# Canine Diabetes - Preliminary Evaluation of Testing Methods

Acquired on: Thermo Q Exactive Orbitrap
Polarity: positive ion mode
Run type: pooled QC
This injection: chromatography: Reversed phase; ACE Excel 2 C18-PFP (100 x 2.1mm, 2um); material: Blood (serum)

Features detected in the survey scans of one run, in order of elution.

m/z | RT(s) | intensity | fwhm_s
696.8448 | 38 | 4.1e5 | 2
628.8575 | 38 | 3.8e5 | 2
440.8692 | 38 | 3.2e5 | 2
764.8321 | 38 | 2.8e5 | 2
680.8677 | 38 | 2.2e5 | 2
372.8820 | 39 | 3.6e5 | 2
236.9072 | 39 | 2.8e5 | 2
668.8694 | 39 | 2.2e5 | 1
710.8498 | 39 | 3.5e5 | 1
676.8564 | 39 | 3.4e5 | 1
770.8499 | 39 | 1.4e6 | 2
838.8375 | 39 | 1.2e6 | 2
786.8235 | 39 | 9.1e5 | 2
83.0215 | 39 | 8.5e5 | 5
906.8252 | 39 | 6.8e5 | 2
974.8135 | 39 | 4.0e5 | 2
608.8683 | 39 | 3.9e5 | 2
642.8624 | 39 | 3.7e5 | 1
778.8382 | 39 | 2.8e5 | 1
600.8812 | 39 | 2.7e5 | 1
752.8317 | 39 | 2.4e5 | 1
812.8307 | 39 | 2.2e5 | 1
744.8429 | 39 | 2.2e5 | 2
190.9115 | 40 | 1.8e6 | 3
582.8612 | 40 | 1.5e6 | 1
394.8732 | 40 | 1.3e6 | 2
718.8364 | 40 | 1.3e6 | 1
326.8858 | 40 | 1.2e6 | 2
650.8487 | 40 | 1.1e6 | 1
462.8606 | 40 | 1.1e6 | 2
854.8116 | 40 | 6.5e5 | 1
274.8722 | 40 | 5.4e5 | 1
922.7989 | 40 | 5.2e5 | 1
530.8478 | 40 | 5.2e5 | 2
598.8354 | 40 | 4.0e5 | 1
160.9678 | 40 | 3.8e5 | 3
684.8434 | 40 | 3.4e5 | 1
734.8093 | 40 | 3.3e5 | 1
666.8217 | 40 | 3.1e5 | 1
192.9096 | 40 | 3.1e5 | 3
802.7958 | 40 | 2.8e5 | 1
990.7864 | 40 | 2.7e5 | 1
616.8555 | 40 | 2.7e5 | 1
396.8712 | 40 | 2.4e5 | 1
692.8328 | 40 | 8.3e5 | 1
760.8199 | 40 | 5.7e5 | 1
828.8079 | 40 | 3.7e5 | 1
896.7959 | 40 | 2.2e5 | 1
488.8715 | 40 | 1.7e6 | 1
556.8587 | 40 | 1.0e6 | 1
624.8451 | 40 | 8.5e5 | 1
504.8449 | 40 | 8.0e5 | 1
572.8325 | 40 | 5.9e5 | 1
640.8202 | 40 | 5.0e5 | 1
708.8073 | 40 | 4.5e5 | 1
506.8426 | 40 | 3.4e5 | 1
558.8556 | 40 | 3.3e5 | 1
436.8577 | 40 | 1.6e6 | 1
422.8811 | 40 | 9.4e5 | 1
546.8300 | 40 | 8.7e5 | 1
438.8551 | 40 | 6.2e5 | 1
614.8158 | 40 | 5.9e5 | 1
384.8444 | 40 | 5.7e5 | 2
490.8686 | 40 | 5.1e5 | 1
548.8267 | 40 | 5.0e5 | 1
562.8034 | 40 | 4.6e5 | 1
452.8315 | 40 | 3.9e5 | 1
616.8140 | 40 | 3.4e5 | 1
386.8420 | 40 | 3.2e5 | 1
630.7909 | 40 | 3.1e5 | 1
564.8005 | 40 | 3.1e5 | 1
105.0423 | 40 | 2.9e5 | 4
672.7752 | 40 | 2.9e5 | 1
426.8290 | 40 | 1.3e6 | 2
191.0762 | 40 | 1.2e6 | 1
177.0606 | 40 | 1.1e6 | 1
478.8424 | 40 | 1.0e6 | 1
302.8803 | 40 | 9.7e5 | 2
428.8262 | 40 | 9.3e5 | 2
494.8163 | 40 | 6.6e5 | 1
480.8396 | 40 | 6.6e5 | 1
538.7981 | 40 | 5.7e5 | 1
536.8006 | 40 | 5.5e5 | 1
496.8139 | 40 | 5.1e5 | 1
552.7750 | 40 | 4.6e5 | 2
554.7727 | 40 | 4.1e5 | 2
606.7850 | 40 | 3.6e5 | 1
604.7869 | 40 | 3.5e5 | 1
596.7559 | 40 | 3.3e5 | 1
622.7587 | 40 | 2.9e5 | 1
664.7423 | 40 | 2.8e5 | 1
594.7569 | 40 | 2.6e5 | 2
680.7177 | 40 | 2.5e5 | 1
472.8079 | 40 | 2.4e5 | 2
620.7618 | 40 | 2.4e5 | 1
414.8490 | 40 | 2.4e5 | 1
360.8388 | 41 | 1.4e6 | 2
400.8264 | 41 | 1.4e6 | 2
468.8138 | 41 | 8.0e5 | 2
470.8108 | 41 | 8.0e5 | 2
155.0788 | 41 | 7.2e5 | 4
486.7850 | 41 | 5.9e5 | 2
404.8201 | 41 | 4.1e5 | 2
236.8907 | 41 | 4.0e5 | 2
278.8747 | 41 | 3.8e5 | 2
169.0944 | 41 | 3.6e5 | 5
526.7718 | 41 | 3.6e5 | 2
612.7306 | 41 | 3.3e5 | 2
346.8618 | 41 | 2.6e5 | 2
654.7135 | 41 | 2.4e5 | 1
670.6894 | 41 | 2.4e5 | 2
610.7324 | 41 | 2.2e5 | 2
530.7658 | 41 | 2.1e5 | 2
150.9321 | 41 | 1.8e6 | 2
332.8392 | 41 | 1.6e6 | 2
334.8361 | 41 | 1.4e6 | 2
402.8235 | 41 | 1.3e6 | 2
418.7974 | 41 | 1.3e6 | 2
416.8003 | 41 | 1.3e6 | 2
392.7944 | 41 | 1.1e6 | 2
210.8876 | 41 | 9.6e5 | 2
390.7974 | 41 | 9.1e5 | 2
460.7816 | 41 | 7.5e5 | 2
458.7844 | 41 | 5.8e5 | 2
484.7878 | 41 | 5.7e5 | 2
394.7915 | 41 | 5.4e5 | 2
171.0528 | 41 | 5.3e5 | 1
528.7692 | 41 | 4.8e5 | 2
193.0346 | 41 | 4.7e5 | 1
544.7431 | 41 | 4.5e5 | 2
336.8329 | 41 | 4.4e5 | 2
602.7011 | 41 | 3.6e5 | 2
586.7265 | 41 | 3.2e5 | 2
542.7461 | 41 | 3.2e5 | 2
462.7787 | 41 | 3.1e5 | 2
516.7418 | 41 | 2.8e5 | 2
546.7410 | 41 | 2.4e5 | 2
520.7367 | 41 | 2.3e5 | 2
604.6997 | 41 | 2.3e5 | 1
350.8100 | 41 | 1.6e6 | 2
348.8129 | 41 | 1.5e6 | 2
408.7686 | 41 | 1.3e6 | 2
340.7813 | 41 | 1.0e6 | 2
406.7714 | 41 | 9.4e5 | 2
324.8077 | 41 | 8.9e5 | 2
268.8462 | 41 | 7.5e5 | 2
476.7563 | 41 | 7.1e5 | 2
322.8108 | 41 | 6.8e5 | 2
398.7397 | 41 | 6.7e5 | 2
342.7785 | 41 | 6.0e5 | 2
474.7591 | 41 | 5.5e5 | 2
450.7520 | 41 | 5.2e5 | 2
382.7643 | 41 | 4.9e5 | 2
326.8047 | 41 | 4.6e5 | 2
534.7144 | 41 | 4.6e5 | 2
518.7394 | 41 | 4.3e5 | 2
478.7534 | 41 | 3.8e5 | 2
464.7301 | 41 | 3.8e5 | 2
456.6983 | 41 | 3.8e5 | 2
448.7541 | 41 | 3.4e5 | 2
452.7491 | 41 | 3.4e5 | 2
384.7620 | 41 | 3.2e5 | 2
380.7669 | 41 | 3.2e5 | 2
536.7119 | 41 | 3.1e5 | 2
592.6725 | 41 | 3.1e5 | 2
508.7095 | 41 | 3.0e5 | 2
526.6832 | 41 | 2.5e5 | 1
576.6968 | 41 | 2.5e5 | 2
618.6758 | 41 | 2.3e5 | 1
442.7185 | 41 | 2.2e5 | 2
226.8617 | 41 | 1.3e6 | 2
284.8200 | 41 | 8.3e5 | 2
338.7843 | 41 | 7.6e5 | 2
410.7657 | 41 | 6.3e5 | 2
166.9062 | 41 | 6.2e5 | 2
100.9169 | 41 | 6.0e5 | 2
466.7273 | 41 | 5.7e5 | 2
420.7946 | 41 | 5.1e5 | 2
294.8491 | 41 | 4.3e5 | 2
468.7244 | 41 | 4.1e5 | 2
482.7012 | 41 | 3.2e5 | 1
358.7526 | 41 | 3.0e5 | 2
532.7172 | 41 | 3.0e5 | 2
484.6983 | 41 | 2.9e5 | 1
524.6857 | 41 | 2.7e5 | 2
550.6887 | 41 | 2.6e5 | 1
560.7176 | 41 | 2.6e5 | 2
594.6699 | 41 | 2.3e5 | 2
488.7826 | 41 | 2.2e5 | 2
164.9089 | 41 | 1.5e6 | 2
116.8908 | 41 | 1.4e6 | 2
306.8284 | 41 | 1.1e6 | 2
298.7968 | 41 | 1.0e6 | 2
296.7997 | 41 | 9.4e5 | 2
374.8156 | 41 | 8.7e5 | 2
364.7869 | 41 | 8.2e5 | 2
308.8255 | 41 | 7.8e5 | 2
424.7425 | 41 | 6.8e5 | 2
432.7744 | 41 | 6.2e5 | 2
316.8571 | 41 | 5.9e5 | 2
